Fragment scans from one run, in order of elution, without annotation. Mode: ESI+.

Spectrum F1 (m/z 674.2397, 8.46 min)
# +++ over 25%
202.132; 250.141; 265.958; 293.172; 294.133; 295.136; 335.218; 421.248; 477.325; 502.320; 671.460
# ++ 5 to 25%
194.058; 194.135; 208.141; 218.115; 294.857; 509.436; 562.348

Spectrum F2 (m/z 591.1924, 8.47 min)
# +++ over 25%
147.049; 151.038; 165.055; 177.087; 193.047; 211.061; 391.278; 418.234; 419.234; 420.244; 423.128; 479.261; 481.263; 531.360; 533.379; 588.418; 589.380; 589.422

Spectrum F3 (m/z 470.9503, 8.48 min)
# +++ over 25%
116.052; 172.115; 469.389
# ++ 5 to 25%
117.057; 122.094; 174.111; 197.977; 210.081; 236.029; 251.158; 286.035; 288.026; 306.124; 311.984; 317.993; 400.460; 457.220; 464.719

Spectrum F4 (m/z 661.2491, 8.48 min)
# +++ over 25%
115.977; 133.065; 158.964; 161.058; 179.070; 179.931; 189.058; 225.075; 226.081; 489.312; 549.333; 550.332; 591.381; 601.445; 602.437; 602.484; 658.377; 659.595

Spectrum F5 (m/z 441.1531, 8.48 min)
# +++ over 25%
153.001; 184.893; 189.005; 219.027; 274.216; 281.264; 282.996; 371.158; 372.154; 394.390; 400.277; 439.341
# ++ 5 to 25%
149.058; 357.151; 375.021; 385.172; 438.220; 438.504

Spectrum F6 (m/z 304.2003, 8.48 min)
# +++ over 25%
212.239
# ++ 5 to 25%
189.109; 213.241; 236.139; 252.045; 258.138; 260.144; 261.130; 261.153; 275.117; 277.118

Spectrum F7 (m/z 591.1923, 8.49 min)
# +++ over 25%
115.842; 137.060; 147.047; 165.056; 177.091; 211.062; 336.221; 367.141; 419.232; 435.266; 479.262; 531.362; 532.373; 533.360; 587.562; 588.413; 589.400; 589.434

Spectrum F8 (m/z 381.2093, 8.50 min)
# +++ over 25%
142.936; 171.065; 184.881; 289.732; 289.755; 308.227; 311.253; 317.290

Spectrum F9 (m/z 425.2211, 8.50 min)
# +++ over 25%
129.962; 155.061; 158.964; 173.078; 197.043; 239.164; 242.850; 248.301; 311.299; 326.305; 341.138; 387.197; 390.368; 391.273; 401.903; 420.425; 422.264; 423.361

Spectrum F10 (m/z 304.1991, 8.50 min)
# +++ over 25%
212.239
# ++ 5 to 25%
120.081; 143.081; 159.092; 174.121; 214.252; 227.178; 260.099; 266.951; 275.152; 288.219; 289.156
# + up to 5%
139.006; 152.059

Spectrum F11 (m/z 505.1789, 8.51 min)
# +++ over 25%
168.994; 235.002; 371.169; 393.225; 395.243; 423.234; 441.291; 467.307; 483.158; 502.397; 503.317; 503.348
# ++ 5 to 25%
252.863; 370.245; 445.314; 452.745; 502.345; 503.264

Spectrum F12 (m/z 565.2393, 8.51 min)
# +++ over 25%
226.953; 563.372
# ++ 5 to 25%
184.894; 214.917; 225.099; 281.297; 282.296; 299.350; 346.793; 451.310; 495.220; 529.310; 562.359; 562.463; 562.863; 563.175; 563.505; 563.553

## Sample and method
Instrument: maXis
Study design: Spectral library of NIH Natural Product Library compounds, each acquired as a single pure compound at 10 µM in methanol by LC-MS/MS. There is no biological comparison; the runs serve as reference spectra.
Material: natural product library compound MLS000563519
Run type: standard
Method: Bruker maXis qTOF, positive ESI, C18 reversed phase LC-MS/MS
Project: NIH Natural Products Library
Accession: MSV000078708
